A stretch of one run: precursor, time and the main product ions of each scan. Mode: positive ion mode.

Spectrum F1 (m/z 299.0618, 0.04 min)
66.0172[71] / 73.0475[182] / 91.0579[186] / 122.8916[81] / 253.2247[78] / 268.9569[64] / 268.9965[448] / 285.0281[1000] / 299.0617[709]

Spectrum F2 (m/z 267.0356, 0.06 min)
73.0475[665] / 91.0579[1000] / 105.8752[67] / 178.0937[61] / 211.0268[85] / 224.8118[85] / 227.0233[95] / 229.0016[208] / 252.9841[223] / 265.0188[109] / 265.3311[62] / 267.0320[118]

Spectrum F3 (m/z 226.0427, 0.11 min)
156.1515[59] / 158.1281[62] / 226.0431[1000]

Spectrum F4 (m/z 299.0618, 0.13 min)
73.0476[131] / 91.0578[210] / 93.0551[93] / 268.9975[314] / 283.0531[116] / 285.0283[1000] / 299.0619[628]

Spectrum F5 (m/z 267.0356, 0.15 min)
73.0475[790] / 91.0580[1000] / 229.0016[322] / 240.9479[108] / 250.9688[89] / 251.0017[86] / 252.9848[142] / 265.0203[201] / 267.0322[182]

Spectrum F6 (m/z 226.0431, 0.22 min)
54.0027[51] / 96.0806[62] / 120.0561[61] / 142.1111[50] / 226.0426[1000]

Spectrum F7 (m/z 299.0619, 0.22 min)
73.0475[194] / 91.0578[255] / 268.9974[380] / 283.0265[111] / 285.0290[1000] / 288.0024[93] / 299.0620[879]

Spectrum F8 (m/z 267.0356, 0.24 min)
73.0475[745] / 75.0268[78] / 78.9261[82] / 91.0580[1000] / 227.0222[89] / 229.0016[326] / 247.0107[90] / 252.9835[180] / 267.0320[131]

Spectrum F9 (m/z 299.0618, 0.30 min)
65.0608[68] / 73.0475[122] / 91.0577[173] / 210.1939[77] / 227.0405[115] / 266.0620[66] / 268.9976[326] / 283.0532[94] / 285.0284[1000] / 299.0619[546]

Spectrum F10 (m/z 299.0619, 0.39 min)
73.0473[203] / 91.0577[318] / 100.0422[83] / 201.1932[73] / 227.0414[98] / 266.0467[86] / 268.9960[340] / 283.0533[97] / 285.0280[1000] / 299.0607[617]

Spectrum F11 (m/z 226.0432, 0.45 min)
66.0587[53] / 85.0551[51] / 148.0903[61] / 226.0432[1000]

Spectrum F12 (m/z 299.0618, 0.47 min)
73.0472[145] / 83.9507[70] / 91.0580[208] / 227.0401[103] / 268.9967[423] / 285.0292[1000] / 299.0616[878]

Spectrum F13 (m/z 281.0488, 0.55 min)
73.0475[354] / 85.8991[88] / 91.0580[736] / 123.0796[250] / 127.9801[81] / 136.0759[109] / 159.0875[102] / 225.0421[99] / 237.0322[111] / 249.0361[96] / 251.0501[594] / 255.0442[120] / 255.0918[157] / 263.0928[269] / 265.0212[160] / 266.9993[1000] / 269.0613[617]

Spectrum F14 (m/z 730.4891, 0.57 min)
57.0706[12] / 74.0971[1000] / 147.1857[136] / 183.1624[877] / 185.1593[172] / 217.2657[13] / 292.2283[40] / 294.2251[23] / 401.2940[20] / 403.2930[21]

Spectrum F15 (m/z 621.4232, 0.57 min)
57.0706[16] / 74.0971[1000] / 147.1857[97] / 183.1625[520] / 185.1594[125]

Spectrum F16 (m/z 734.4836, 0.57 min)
57.0706[13] / 74.0971[1000] / 75.1004[27] / 147.1857[128] / 183.1625[533] / 184.1664[32] / 185.1594[471] / 186.1622[13] / 292.2286[13] / 294.2251[35] / 296.2245[13] / 303.3180[17] / 403.2946[23] / 405.2887[20]

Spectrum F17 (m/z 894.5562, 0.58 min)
74.0971[824] / 75.1003[19] / 147.1857[163] / 183.1624[1000] / 184.1658[26] / 185.1594[337] / 217.2300[19] / 217.2553[51] / 292.2281[57] / 294.2253[49] / 303.3164[15] / 303.3519[12] / 401.2941[171] / 403.2910[235] / 405.2912[48]

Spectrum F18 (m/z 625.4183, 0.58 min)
57.0705[11] / 74.0971[1000] / 75.1005[29] / 147.1856[95] / 183.1626[227] / 184.1654[16] / 185.1594[319] / 186.1630[14] / 303.3210[19]

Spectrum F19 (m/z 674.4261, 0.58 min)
51.0286[14] / 74.0971[1000] / 81.0220[18] / 147.1858[156] / 183.1624[822] / 185.1594[165] / 244.8026[16] / 252.9822[21] / 292.2287[44] / 403.2977[17] / 493.2954[21] / 661.2432[21]

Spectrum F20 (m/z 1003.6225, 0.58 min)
74.0971[638] / 87.0692[23] / 95.0230[21] / 115.0387[22] / 147.1859[171] / 183.1624[1000] / 185.1593[262] / 271.2217[22] / 292.2267[85] / 294.2227[59] / 303.3335[72] / 401.2929[257] / 403.2913[327] / 404.2919[24] / 405.2869[37] / 406.1227[22] / 453.3510[21] / 561.3932[23]

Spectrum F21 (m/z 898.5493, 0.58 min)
74.0971[1000] / 147.1862[176] / 183.1623[822] / 184.1656[73] / 185.1594[795] / 294.2242[80] / 299.8419[36] / 403.2935[186] / 405.2880[179] / 410.4772[33]

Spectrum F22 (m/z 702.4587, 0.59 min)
74.0971[1000] / 78.0381[37] / 147.1855[148] / 150.9035[34] / 155.1312[49] / 183.1625[839] / 185.1600[168] / 186.0078[37] / 207.8613[40] / 292.2299[40] / 303.3291[125] / 600.6036[38]

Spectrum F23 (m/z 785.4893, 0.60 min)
54.9038[23] / 74.0971[1000] / 89.9128[22] / 146.9517[27] / 147.1858[167] / 183.1625[872] / 185.1594[361] / 292.2278[71] / 294.2252[37] / 382.9068[22] / 401.2943[72] / 403.2886[96] / 407.7525[23] / 489.4544[26]

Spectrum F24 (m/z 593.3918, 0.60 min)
61.9030[49] / 74.0971[1000] / 117.9088[47] / 147.1853[74] / 158.0370[56] / 183.1622[519] / 185.1595[121] / 303.3330[127] / 333.8654[50] / 408.7247[55] / 480.9998[53]

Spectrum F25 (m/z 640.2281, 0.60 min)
74.0971[1000] / 105.8748[63] / 183.0403[73] / 183.1630[105] / 535.6641[73]

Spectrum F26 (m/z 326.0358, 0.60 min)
70.0658[35] / 71.0499[18] / 74.0968[11] / 149.1075[20] / 165.1024[69] / 167.1180[21] / 177.9716[35] / 187.9559[124] / 191.0814[42] / 193.0969[27] / 205.9666[175] / 257.0136[13] / 285.0099[113] / 303.0208[1000] / 303.3310[27] / 308.0724[29] / 321.0312[23] / 326.0360[32]

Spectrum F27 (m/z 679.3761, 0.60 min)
74.0971[701] / 96.0787[92] / 132.0553[1000] / 134.0524[204] / 147.1854[53] / 150.0302[29] / 164.0676[29] / 183.1623[242] / 185.1590[90] / 186.1643[38] / 205.1452[137] / 207.1422[45] / 241.1206[130] / 243.1178[79] / 350.1890[65] / 352.1852[71] / 465.5265[34] / 644.5628[36]

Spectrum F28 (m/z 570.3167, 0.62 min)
74.0972[792] / 96.0787[141] / 132.0554[1000] / 134.0522[285] / 183.1619[69] / 196.1907[48] / 205.1434[94] / 214.0344[48] / 237.0705[52] / 303.3150[85]

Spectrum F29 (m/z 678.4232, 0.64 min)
74.0971[1000] / 98.0863[41] / 129.9533[47] / 132.0552[300] / 147.1857[92] / 183.1622[431] / 185.1589[421] / 219.8536[166]

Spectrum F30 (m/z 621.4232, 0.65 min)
57.0707[15] / 74.0971[1000] / 147.1857[90] / 183.1624[508] / 185.1594[121]

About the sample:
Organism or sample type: Bacillus subtilis
This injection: treatment: asulam
Data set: ChemProp2-Xenobiotic Metabolism
